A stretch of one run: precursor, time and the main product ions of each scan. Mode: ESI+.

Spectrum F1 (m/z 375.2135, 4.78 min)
mz[328.227]=100
mz[329.229]=34
mz[98.097]=27
mz[108.043]=11
mz[179.002]=8
mz[211.149]=8
mz[139.038]=8
mz[111.081]=8
mz[205.046]=8
mz[118.073]=8
mz[125.014]=7
mz[157.073]=7
mz[282.900]=7
mz[160.083]=7
mz[192.132]=7
mz[265.888]=7
mz[346.251]=7
mz[221.043]=7
mz[330.239]=7
mz[285.235]=7
mz[317.184]=7
mz[135.085]=7
mz[234.128]=7
mz[239.109]=7
mz[184.995]=7
mz[166.941]=7
mz[197.961]=7
mz[271.086]=7

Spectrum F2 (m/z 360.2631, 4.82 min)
mz[360.267]=100
mz[345.269]=26
mz[234.188]=22
mz[163.112]=20
mz[286.221]=20
mz[206.150]=18
mz[118.077]=16
mz[120.093]=16
mz[139.078]=15
mz[149.103]=15
mz[112.096]=14
mz[328.245]=14
mz[177.127]=14
mz[184.099]=14
mz[95.082]=13
mz[249.112]=13
mz[189.088]=12
mz[249.155]=12
mz[302.236]=12
mz[316.786]=12
mz[133.099]=12
mz[140.068]=12
mz[283.061]=12
mz[271.063]=12
mz[164.121]=11
mz[285.087]=11
mz[136.073]=11
mz[97.107]=11

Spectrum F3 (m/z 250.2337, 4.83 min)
mz[248.210]=100
mz[147.114]=13
mz[119.086]=9
mz[190.133]=9
mz[149.056]=9
mz[205.123]=9
mz[161.133]=8
mz[133.103]=8
mz[122.070]=8
mz[109.099]=8
mz[136.044]=7
mz[150.125]=7
mz[107.088]=7
mz[201.157]=7
mz[108.085]=7
mz[151.009]=7
mz[214.922]=7
mz[176.075]=7
mz[184.957]=7
mz[210.002]=7
mz[197.927]=6
mz[97.989]=6
mz[166.062]=6
mz[164.152]=6
mz[172.128]=6
mz[205.154]=6
mz[207.185]=6
mz[139.959]=6

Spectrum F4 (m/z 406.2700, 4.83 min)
mz[362.281]=100
mz[406.269]=86
mz[180.140]=29
mz[153.128]=28
mz[191.145]=28
mz[372.256]=25
mz[114.100]=21
mz[123.081]=21
mz[219.123]=20
mz[307.166]=20
mz[153.070]=20
mz[404.261]=19
mz[358.767]=18
mz[345.280]=18
mz[339.216]=18
mz[125.101]=17
mz[161.020]=17
mz[164.055]=16
mz[250.187]=16
mz[387.225]=16
mz[222.106]=16
mz[343.253]=16
mz[157.093]=16
mz[303.251]=16
mz[251.069]=16
mz[329.305]=16
mz[199.116]=15
mz[233.121]=15

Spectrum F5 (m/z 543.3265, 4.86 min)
mz[543.325]=100
mz[386.468]=18
mz[293.222]=17
mz[404.495]=16
mz[134.071]=15
mz[294.055]=15
mz[389.141]=15
mz[498.485]=15
mz[149.008]=13
mz[338.202]=13
mz[155.086]=13
mz[412.192]=13
mz[412.136]=12
mz[241.033]=12
mz[158.959]=12
mz[271.168]=12
mz[481.190]=12
mz[75.057]=12
mz[363.172]=12
mz[367.951]=12
mz[405.232]=12
mz[425.182]=12
mz[451.987]=12
mz[508.175]=11
mz[171.116]=11
mz[269.176]=11
mz[317.244]=11
mz[339.088]=11

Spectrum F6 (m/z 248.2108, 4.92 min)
mz[206.190]=100
mz[248.213]=28
mz[207.190]=20
mz[134.102]=15
mz[120.080]=15
mz[133.102]=14
mz[208.194]=14
mz[105.069]=14
mz[145.101]=14
mz[150.128]=11
mz[214.157]=11
mz[121.091]=10
mz[159.119]=9
mz[107.067]=8
mz[149.113]=8
mz[135.015]=8
mz[147.120]=8
mz[235.995]=8
mz[163.128]=8
mz[123.117]=8
mz[109.103]=7
mz[119.081]=7
mz[160.925]=7
mz[151.134]=7
mz[182.967]=7
mz[189.162]=7
mz[110.059]=7
mz[179.164]=7

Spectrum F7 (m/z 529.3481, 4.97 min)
mz[529.350]=100
mz[275.125]=18
mz[335.073]=17
mz[125.052]=16
mz[343.224]=16
mz[486.789]=16
mz[508.821]=16
mz[298.109]=16
mz[319.164]=15
mz[275.162]=15
mz[107.086]=15
mz[390.210]=15
mz[280.895]=14
mz[147.078]=14
mz[201.089]=14
mz[182.193]=14
mz[527.290]=14
mz[201.126]=13
mz[221.164]=13
mz[279.187]=13
mz[497.362]=13
mz[484.383]=13
mz[510.308]=13
mz[150.023]=13
mz[133.105]=13
mz[191.088]=13
mz[377.932]=13
mz[512.350]=13

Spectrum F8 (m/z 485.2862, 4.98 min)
mz[485.288]=100
mz[162.113]=13
mz[131.081]=12
mz[312.191]=12
mz[262.908]=12
mz[389.020]=12
mz[105.034]=12
mz[429.675]=12
mz[334.028]=11
mz[123.079]=11
mz[126.973]=11
mz[225.103]=11
mz[302.167]=11
mz[466.336]=11
mz[173.127]=11
mz[205.191]=11
mz[97.032]=10
mz[309.108]=10
mz[313.208]=10
mz[455.225]=10
mz[217.043]=10
mz[253.199]=10
mz[320.086]=10
mz[434.299]=10
mz[455.692]=10
mz[407.177]=10
mz[425.120]=10
mz[173.095]=10

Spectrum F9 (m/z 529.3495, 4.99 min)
mz[529.349]=100
mz[526.333]=11
mz[527.303]=11
mz[345.234]=9
mz[385.733]=9
mz[321.175]=8
mz[325.894]=8
mz[327.189]=7
mz[359.876]=7
mz[144.041]=7
mz[140.082]=7
mz[308.129]=7
mz[379.241]=7
mz[142.087]=7
mz[408.294]=7
mz[249.162]=7
mz[236.139]=6
mz[277.175]=6
mz[184.073]=6
mz[315.173]=6
mz[362.243]=6
mz[385.345]=6
mz[460.113]=6
mz[175.154]=6
mz[188.153]=6
mz[316.096]=6
mz[332.778]=6
mz[391.114]=6

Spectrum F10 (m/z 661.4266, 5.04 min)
mz[661.427]=100
mz[659.308]=29
mz[444.285]=23
mz[499.224]=22
mz[467.273]=20
mz[645.346]=20
mz[343.143]=19
mz[350.846]=19
mz[134.103]=18
mz[345.110]=18
mz[365.230]=18
mz[315.251]=18
mz[615.284]=18
mz[525.685]=18
mz[549.083]=18
mz[527.109]=17
mz[550.212]=17
mz[619.220]=17
mz[630.873]=17
mz[347.139]=16
mz[416.210]=16
mz[307.152]=16
mz[253.218]=16
mz[273.218]=16
mz[279.047]=16
mz[325.147]=16
mz[189.096]=15
mz[403.227]=15

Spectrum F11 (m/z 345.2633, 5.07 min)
mz[240.233]=100
mz[241.236]=17
mz[183.171]=16
mz[328.281]=11
mz[147.118]=11
mz[243.163]=10
mz[286.215]=10
mz[107.085]=10
mz[177.102]=10
mz[327.211]=10
mz[343.208]=9
mz[196.136]=8
mz[119.083]=7
mz[150.095]=7
mz[123.115]=7
mz[136.098]=7
mz[244.175]=7
mz[256.226]=7
mz[95.089]=7
mz[107.926]=7
mz[240.151]=7
mz[184.178]=6
mz[209.140]=6
mz[219.050]=6
mz[159.979]=6
mz[122.062]=6
mz[163.121]=6
mz[151.100]=6

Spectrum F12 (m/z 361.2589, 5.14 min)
mz[361.260]=100
mz[302.213]=87
mz[260.163]=76
mz[261.164]=19
mz[303.215]=16
mz[231.136]=14
mz[319.236]=14
mz[301.224]=11
mz[232.170]=9
mz[119.094]=9
mz[203.138]=8
mz[214.028]=8
mz[304.231]=8
mz[230.069]=8
mz[121.103]=7
mz[175.149]=7
mz[201.053]=7
mz[271.162]=7
mz[135.080]=7
mz[262.166]=7
mz[129.070]=7
mz[145.096]=7
mz[133.100]=7
mz[110.024]=6
mz[174.066]=6
mz[179.013]=6
mz[213.129]=6
mz[114.102]=6

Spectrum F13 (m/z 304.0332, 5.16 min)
mz[239.002]=100
mz[163.075]=94
mz[237.012]=80
mz[225.133]=68
mz[214.005]=62
mz[232.930]=62
mz[255.027]=61
mz[148.123]=58
mz[192.041]=55
mz[216.018]=55
mz[210.031]=54
mz[174.094]=53
mz[147.081]=52
mz[128.063]=52
mz[145.077]=52
mz[171.997]=52
mz[284.990]=52
mz[302.188]=52
mz[102.928]=51
mz[154.077]=50
mz[201.036]=49
mz[247.102]=49
mz[122.053]=48
mz[170.994]=48
mz[95.086]=48
mz[169.105]=48
mz[179.042]=48
mz[197.124]=48

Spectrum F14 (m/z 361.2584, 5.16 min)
mz[260.166]=100
mz[361.261]=63
mz[109.098]=46
mz[302.211]=40
mz[344.235]=36
mz[121.067]=23
mz[270.958]=22
mz[145.106]=21
mz[173.093]=19
mz[304.257]=19
mz[95.057]=18
mz[105.070]=18
mz[137.097]=18
mz[189.159]=18
mz[189.093]=18
mz[131.081]=17
mz[261.136]=17
mz[274.149]=17
mz[161.099]=17
mz[162.093]=16
mz[231.138]=16
mz[261.170]=16
mz[164.065]=16
mz[95.084]=16
mz[174.067]=16
mz[127.115]=16
mz[137.975]=16
mz[303.161]=16

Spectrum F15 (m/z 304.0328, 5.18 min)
mz[263.194]=100
mz[143.085]=77
mz[223.101]=62
mz[173.095]=61
mz[195.048]=45
mz[119.089]=44
mz[141.075]=44
mz[174.037]=42
mz[152.058]=41
mz[183.051]=41
mz[97.063]=40
mz[165.043]=40
mz[128.065]=39
mz[135.056]=39
mz[166.078]=39
mz[195.073]=39
mz[253.171]=39
mz[181.095]=38
mz[163.090]=38
mz[183.082]=38
mz[211.106]=38
mz[221.046]=38
mz[249.181]=38
mz[157.105]=37
mz[212.035]=37
mz[165.990]=36
mz[178.074]=36
mz[257.077]=36

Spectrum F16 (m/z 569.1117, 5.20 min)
mz[171.079]=100
mz[131.050]=83
mz[251.006]=43
mz[225.048]=33
mz[390.037]=32
mz[183.040]=30
mz[253.005]=29
mz[157.064]=27
mz[184.021]=27
mz[172.084]=27
mz[201.054]=24
mz[155.043]=22
mz[208.026]=21
mz[226.038]=21
mz[285.995]=21
mz[292.059]=20
mz[348.016]=20
mz[291.056]=19
mz[282.114]=18
mz[309.070]=18
mz[310.104]=18
mz[372.028]=18
mz[143.084]=18
mz[141.029]=17
mz[244.020]=17
mz[194.040]=17
mz[434.055]=17
mz[409.059]=17

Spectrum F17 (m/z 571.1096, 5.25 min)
mz[253.005]=100
mz[569.290]=74
mz[409.058]=68
mz[407.063]=57
mz[449.075]=56
mz[291.049]=54
mz[473.080]=54
mz[236.066]=53
mz[433.054]=47
mz[431.055]=46
mz[292.099]=44
mz[351.141]=42
mz[263.134]=41
mz[264.152]=41
mz[487.080]=41
mz[279.084]=40
mz[433.218]=40
mz[434.045]=40
mz[145.051]=39
mz[263.163]=39
mz[447.543]=39
mz[451.069]=39
mz[350.043]=39
mz[568.233]=39
mz[233.025]=38
mz[386.038]=38
mz[510.299]=38
mz[233.094]=38

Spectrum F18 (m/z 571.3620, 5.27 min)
mz[571.361]=100
mz[569.294]=41
mz[251.008]=28
mz[253.007]=26
mz[227.030]=24
mz[171.082]=24
mz[226.035]=24
mz[202.050]=23
mz[275.166]=22
mz[131.048]=21
mz[330.006]=20
mz[434.038]=20
mz[511.344]=20
mz[511.390]=19
mz[362.024]=18
mz[392.027]=18
mz[340.053]=18
mz[157.100]=18
mz[356.986]=17
mz[201.054]=17
mz[203.101]=17
mz[331.179]=16
mz[291.060]=16
mz[239.124]=16
mz[494.331]=16
mz[105.036]=15
mz[261.078]=15
mz[383.185]=14

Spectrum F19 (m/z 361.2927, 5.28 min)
mz[302.246]=100
mz[107.086]=49
mz[131.088]=40
mz[114.101]=39
mz[195.137]=31
mz[344.261]=28
mz[299.251]=27
mz[303.091]=26
mz[136.926]=25
mz[189.162]=24
mz[250.099]=21
mz[115.054]=21
mz[158.097]=21
mz[347.241]=21
mz[182.104]=20
mz[121.096]=20
mz[95.086]=20
mz[188.069]=19
mz[193.096]=19
mz[105.071]=19
mz[133.104]=19
mz[178.936]=19
mz[190.129]=18
mz[272.198]=18
mz[342.253]=18
mz[158.924]=18
mz[303.247]=18
mz[135.126]=18

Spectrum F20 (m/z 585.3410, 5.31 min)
mz[585.337]=100
mz[525.327]=25
mz[389.223]=23
mz[583.299]=23
mz[137.057]=22
mz[526.329]=21
mz[362.228]=21
mz[121.102]=20
mz[401.266]=18
mz[223.160]=16
mz[250.136]=16
mz[356.948]=16
mz[383.071]=16
mz[137.099]=15
mz[271.883]=15
mz[380.241]=15
mz[158.964]=15
mz[159.119]=15
mz[255.207]=15
mz[173.937]=14
mz[315.201]=14
mz[445.267]=14
mz[544.331]=14
mz[248.098]=14
mz[381.138]=14
mz[196.119]=13
mz[305.180]=13
mz[423.189]=13

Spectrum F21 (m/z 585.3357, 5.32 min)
mz[585.341]=100
mz[525.323]=32
mz[526.321]=25
mz[583.324]=22
mz[399.220]=16
mz[373.192]=15
mz[546.242]=14
mz[301.247]=13
mz[583.280]=13
mz[265.116]=13
mz[193.154]=13
mz[281.169]=13
mz[527.308]=13
mz[269.160]=12
mz[347.039]=12
mz[271.145]=12
mz[104.109]=12
mz[256.165]=12
mz[149.134]=12
mz[196.072]=12
mz[264.993]=12
mz[326.128]=12
mz[391.276]=12
mz[133.106]=11
mz[245.054]=11
mz[351.193]=11
mz[528.344]=11
mz[119.089]=11

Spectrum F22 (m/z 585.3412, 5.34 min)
mz[585.345]=100
mz[525.315]=64
mz[583.300]=31
mz[526.315]=18
mz[447.315]=18
mz[527.343]=15
mz[107.965]=13
mz[507.310]=13
mz[525.175]=13
mz[104.108]=13
mz[190.132]=12
mz[218.085]=12
mz[367.673]=12
mz[406.250]=12
mz[452.076]=12
mz[523.247]=12
mz[131.081]=12
mz[154.067]=12
mz[415.180]=12
mz[566.299]=12
mz[318.092]=11
mz[339.118]=11
mz[348.197]=11
mz[522.328]=11
mz[524.264]=11
mz[547.164]=11
mz[559.264]=11
mz[344.195]=11

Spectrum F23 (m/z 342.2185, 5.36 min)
mz[130.087]=100
mz[131.091]=15
mz[107.084]=11
mz[196.089]=6
mz[198.137]=6
mz[105.071]=5
mz[189.091]=5
mz[114.102]=5
mz[184.038]=5
mz[240.990]=5
mz[135.071]=5
mz[183.118]=5
mz[144.940]=5
mz[253.142]=5
mz[290.157]=5
mz[132.088]=5
mz[197.055]=5
mz[278.134]=5
mz[282.268]=5
mz[310.145]=4
mz[169.108]=4
mz[106.073]=4
mz[117.049]=4
mz[121.103]=4
mz[180.093]=4
mz[152.060]=4

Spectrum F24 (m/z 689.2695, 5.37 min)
mz[689.274]=100
mz[419.224]=18
mz[397.192]=16
mz[489.195]=16
mz[647.477]=16
mz[142.935]=15
mz[587.295]=15
mz[361.127]=14
mz[221.157]=14
mz[358.191]=14
mz[130.085]=14
mz[403.915]=14
mz[377.275]=14
mz[567.687]=14
mz[373.131]=13
mz[495.209]=13
mz[297.223]=13
mz[201.042]=13
mz[644.265]=13
mz[395.100]=13
mz[512.257]=13
mz[199.040]=12
mz[404.139]=12
mz[549.322]=12
mz[204.918]=12
mz[310.100]=12
mz[405.272]=12
mz[492.232]=12

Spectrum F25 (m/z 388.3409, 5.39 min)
mz[324.326]=100
mz[325.326]=27
mz[342.208]=17
mz[371.329]=9
mz[219.065]=9
mz[142.087]=9
mz[297.107]=8
mz[202.053]=8
mz[125.097]=8
mz[141.021]=8
mz[202.127]=8
mz[185.016]=8
mz[318.042]=8
mz[207.063]=8
mz[239.008]=8
mz[143.084]=8
mz[343.205]=7
mz[214.176]=7
mz[363.028]=7
mz[305.122]=7
mz[223.964]=7
mz[326.171]=7
mz[133.098]=7
mz[296.877]=7
mz[161.134]=7
mz[362.157]=7
mz[370.324]=7
mz[217.066]=6

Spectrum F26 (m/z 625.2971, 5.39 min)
mz[625.302]=100
mz[565.286]=11
mz[121.098]=9
mz[163.070]=9
mz[209.202]=8
mz[523.279]=8
mz[288.931]=8
mz[287.816]=8
mz[332.234]=7
mz[402.952]=7
mz[163.108]=7
mz[196.045]=7
mz[335.142]=7
mz[203.118]=7
mz[223.146]=7
mz[274.980]=7
mz[134.099]=7
mz[349.219]=7
mz[400.263]=7
mz[489.243]=7
mz[219.068]=6
mz[445.243]=6
mz[603.382]=6
mz[308.182]=6
mz[317.138]=6
mz[481.875]=6
mz[269.196]=6
mz[513.289]=6

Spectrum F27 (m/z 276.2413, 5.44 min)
mz[276.242]=100
mz[190.133]=18
mz[121.102]=16
mz[211.980]=16
mz[145.984]=16
mz[114.918]=15
mz[143.912]=15
mz[175.115]=15
mz[223.083]=15
mz[64.958]=14
mz[107.092]=14
mz[206.974]=14
mz[145.101]=14
mz[212.943]=14
mz[109.068]=13
mz[201.041]=13
mz[234.216]=13
mz[150.135]=13
mz[165.060]=12
mz[150.098]=12
mz[170.958]=12
mz[194.099]=12
mz[204.154]=12
mz[136.990]=12
mz[191.137]=12
mz[259.223]=12
mz[266.983]=12
mz[163.078]=11

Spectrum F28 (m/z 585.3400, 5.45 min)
mz[585.338]=100
mz[360.130]=36
mz[525.316]=31
mz[290.126]=20
mz[171.114]=20
mz[369.131]=20
mz[137.062]=18
mz[273.151]=16
mz[358.159]=16
mz[583.352]=16
mz[254.120]=15
mz[378.063]=15
mz[137.044]=15
mz[307.103]=15
mz[305.128]=15
mz[119.052]=14
mz[332.114]=14
mz[353.105]=14
mz[157.098]=14
mz[243.046]=14
mz[324.118]=14
mz[421.302]=14
mz[471.276]=14
mz[243.219]=14
mz[511.292]=13
mz[539.407]=13
mz[105.073]=13
mz[273.092]=13

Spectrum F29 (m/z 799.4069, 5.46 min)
mz[195.126]=100
mz[527.149]=93
mz[721.467]=87
mz[309.152]=81
mz[298.253]=80
mz[139.034]=77
mz[179.090]=77
mz[396.097]=76
mz[287.087]=75
mz[439.187]=72
mz[495.332]=71
mz[535.247]=69
mz[659.207]=68
mz[199.057]=67
mz[356.193]=67
mz[439.078]=67
mz[418.890]=65
mz[527.357]=65
mz[651.356]=65
mz[331.139]=64
mz[607.333]=64
mz[796.363]=64
mz[476.690]=63
mz[515.026]=63
mz[481.128]=61
mz[498.148]=61
mz[511.149]=61
mz[695.496]=61

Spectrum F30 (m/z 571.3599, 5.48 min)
mz[571.361]=100
mz[511.340]=28
mz[275.160]=15
mz[512.341]=10
mz[261.145]=7
mz[569.247]=7
mz[276.161]=7
mz[259.165]=6
mz[507.243]=5
mz[513.365]=5
mz[569.293]=4
mz[232.147]=4
mz[135.119]=4
mz[108.062]=4
mz[567.981]=4
mz[331.139]=4
mz[344.150]=4
mz[345.209]=4
mz[183.035]=4
mz[191.083]=4
mz[246.074]=4
mz[280.046]=4
mz[319.204]=4
mz[393.042]=4
mz[277.172]=3
mz[478.252]=3
mz[233.922]=3
mz[254.011]=3

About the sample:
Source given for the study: Scleractinia
Instrument: maXis
Preparation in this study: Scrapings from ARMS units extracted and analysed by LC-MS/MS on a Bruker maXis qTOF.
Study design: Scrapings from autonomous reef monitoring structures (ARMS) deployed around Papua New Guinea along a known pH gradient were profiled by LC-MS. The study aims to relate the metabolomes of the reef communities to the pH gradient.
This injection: method: maXis qTOF LC-MS; setting: coral reef with pH gradient, Papua New Guinea; material: ARMS unit scrapings
Data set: Papua New Guinea pH gradient ARMS
Accession: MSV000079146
